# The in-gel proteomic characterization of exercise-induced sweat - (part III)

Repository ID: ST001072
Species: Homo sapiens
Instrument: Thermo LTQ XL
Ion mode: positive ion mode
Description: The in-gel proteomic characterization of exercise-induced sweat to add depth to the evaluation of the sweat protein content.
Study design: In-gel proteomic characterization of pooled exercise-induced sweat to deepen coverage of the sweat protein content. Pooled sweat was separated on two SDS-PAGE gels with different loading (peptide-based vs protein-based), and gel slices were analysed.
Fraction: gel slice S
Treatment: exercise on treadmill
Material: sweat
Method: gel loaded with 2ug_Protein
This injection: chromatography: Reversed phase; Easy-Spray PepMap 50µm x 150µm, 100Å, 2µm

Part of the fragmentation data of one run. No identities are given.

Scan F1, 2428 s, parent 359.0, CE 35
<peaks>
211.6 ... 2
212.4 ... 4
245.1 ... 3
265.0 ... 3
268.5 ... 5
269.1 ... 8
270.1 ... 16
271.1 ... 6
287.2 ... 3
288.1 ... 2
299.1 ... 4
301.0 ... 3
312.9 ... 4
315.0 ... 8
316.2 ... 2
317.2 ... 3
318.0 ... 4
323.1 ... 3
327.1 ... 9
331.3 ... 3
338.2 ... 2
339.2 ... 2
340.4 ... 16
341.1 ... 100
342.1 ... 5
343.0 ... 3
350.7 ... 2
358.9 ... 8
</peaks>

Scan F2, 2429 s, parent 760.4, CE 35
<peaks>
383.2 ... 5
443.3 ... 3
496.2 ... 6
512.4 ... 2
530.2 ... 6
546.3 ... 3
583.3 ... 3
593.3 ... 3
594.3 ... 2
601.2 ... 4
611.3 ... 65
629.3 ... 100
741.8 ... 2
742.5 ... 10
</peaks>

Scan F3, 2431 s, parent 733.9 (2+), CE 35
<peaks>
487.3 ... 4
517.8 ... 5
536.9 ... 7
545.1 ... 4
575.5 ... 18
579.4 ... 14
603.0 ... 4
609.9 ... 13
611.0 ... 5
611.9 ... 6
619.0 ... 19
620.4 ... 9
636.8 ... 4
645.7 ... 13
650.7 ... 13
654.5 ... 27
659.5 ... 58
668.4 ... 100
707.4 ... 6
716.1 ... 7
757.5 ... 6
822.4 ... 5
921.5 ... 13
973.6 ... 7
987.6 ... 5
1034.6 ... 16
1102.6 ... 5
1149.7 ... 10
</peaks>

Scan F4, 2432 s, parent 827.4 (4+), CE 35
<peaks>
651.3 ... 26
758.7 ... 35
759.6 ... 17
768.9 ... 17
773.3 ... 100
780.4 ... 23
807.7 ... 28
808.7 ... 18
809.6 ... 52
810.6 ... 35
811.7 ... 23
814.0 ... 21
814.7 ... 30
815.9 ... 25
816.6 ... 26
944.4 ... 25
947.9 ... 24
993.0 ... 30
1001.8 ... 90
1002.8 ... 17
1022.3 ... 19
1027.7 ... 32
1028.6 ... 16
1037.0 ... 51
1049.9 ... 16
1058.4 ... 22
1266.5 ... 15
1275.9 ... 17
</peaks>

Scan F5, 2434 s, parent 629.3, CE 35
<peaks>
302.1 ... 5
328.3 ... 6
383.2 ... 11
399.1 ... 6
401.0 ... 8
415.2 ... 4
417.3 ... 4
443.2 ... 8
493.2 ... 7
494.3 ... 7
496.3 ... 12
512.3 ... 9
514.4 ... 10
515.3 ... 8
516.1 ... 6
524.2 ... 6
530.3 ... 6
569.5 ... 5
575.7 ... 5
583.2 ... 11
584.4 ... 4
593.1 ... 9
594.3 ... 9
601.3 ... 11
609.2 ... 8
610.5 ... 14
611.3 ... 100
612.2 ... 6
</peaks>

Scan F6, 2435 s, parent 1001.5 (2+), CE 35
<peaks>
651.1 ... 7
707.7 ... 12
758.5 ... 30
759.6 ... 8
773.3 ... 13
798.3 ... 7
815.3 ... 10
829.9 ... 100
845.5 ... 29
846.6 ... 9
887.4 ... 9
932.6 ... 63
933.7 ... 22
935.7 ... 9
936.3 ... 8
944.1 ... 56
944.8 ... 50
983.6 ... 19
984.5 ... 24
986.7 ... 10
1045.7 ... 64
1046.8 ... 27
1070.6 ... 20
1071.7 ... 9
1187.8 ... 64
1188.9 ... 23
1300.9 ... 23
1302.0 ... 7
</peaks>

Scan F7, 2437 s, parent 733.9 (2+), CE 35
<peaks>
480.1 ... 5
536.8 ... 6
554.6 ... 7
575.4 ... 20
579.4 ... 16
601.3 ... 4
602.3 ... 5
610.0 ... 11
611.2 ... 5
611.9 ... 7
618.9 ... 19
620.4 ... 11
645.6 ... 12
650.7 ... 10
654.4 ... 25
659.4 ... 51
668.4 ... 100
707.5 ... 7
716.1 ... 6
757.5 ... 5
822.5 ... 5
921.5 ... 13
973.5 ... 8
987.8 ... 5
1034.7 ... 17
1072.7 ... 5
1102.7 ... 4
1149.8 ... 9
</peaks>

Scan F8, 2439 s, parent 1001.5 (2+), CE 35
<peaks>
572.2 ... 9
594.4 ... 11
685.3 ... 10
707.9 ... 8
758.6 ... 45
773.2 ... 15
798.2 ... 9
829.9 ... 79
845.6 ... 36
932.6 ... 83
933.6 ... 17
944.2 ... 100
955.6 ... 11
983.0 ... 10
983.9 ... 30
984.8 ... 16
1027.7 ... 8
1045.7 ... 78
1046.7 ... 26
1070.6 ... 17
1071.7 ... 10
1157.5 ... 8
1187.8 ... 64
1188.7 ... 18
1300.8 ... 39
1301.9 ... 11
1413.9 ... 14
1545.2 ... 9
</peaks>

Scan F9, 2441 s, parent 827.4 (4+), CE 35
<peaks>
639.7 ... 33
707.8 ... 35
758.7 ... 37
771.4 ... 23
773.3 ... 100
774.3 ... 26
808.1 ... 33
809.4 ... 26
810.3 ... 49
812.5 ... 38
814.1 ... 30
814.9 ... 39
817.0 ... 44
882.3 ... 29
887.2 ... 22
932.5 ... 26
944.3 ... 35
948.3 ... 30
993.0 ... 26
994.0 ... 23
1001.7 ... 34
1002.3 ... 54
1003.0 ... 22
1027.8 ... 29
1028.4 ... 31
1037.2 ... 52
1049.5 ... 22
1061.1 ... 23
</peaks>

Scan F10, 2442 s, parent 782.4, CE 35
<peaks>
340.4 ... 5
393.3 ... 4
455.2 ... 5
465.3 ... 29
516.5 ... 4
552.3 ... 8
554.4 ... 10
568.4 ... 5
570.3 ... 4
602.1 ... 4
623.5 ... 14
649.4 ... 3
651.6 ... 6
658.5 ... 4
659.4 ... 4
667.5 ... 100
669.5 ... 47
674.2 ... 5
675.0 ... 4
746.2 ... 4
747.0 ... 4
749.7 ... 4
759.6 ... 4
763.3 ... 4
763.9 ... 14
764.6 ... 26
765.5 ... 35
772.7 ... 8
</peaks>

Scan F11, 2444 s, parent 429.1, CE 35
<peaks>
319.1 ... 6
341.0 ... 100
358.0 ... 5
358.7 ... 9
410.3 ... 5
411.1 ... 12
</peaks>

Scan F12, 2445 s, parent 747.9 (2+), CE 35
<peaks>
487.2 ... 4
536.9 ... 6
545.2 ... 3
554.5 ... 3
575.5 ... 9
579.5 ... 9
593.3 ... 3
601.1 ... 3
609.9 ... 7
611.0 ... 4
611.9 ... 5
618.9 ... 12
645.4 ... 7
650.7 ... 14
654.5 ... 18
659.3 ... 46
668.5 ... 100
707.5 ... 4
724.9 ... 9
729.1 ... 4
730.2 ... 3
757.7 ... 3
822.4 ... 3
921.6 ... 6
973.7 ... 5
1034.8 ... 8
1072.5 ... 3
1149.8 ... 4
</peaks>
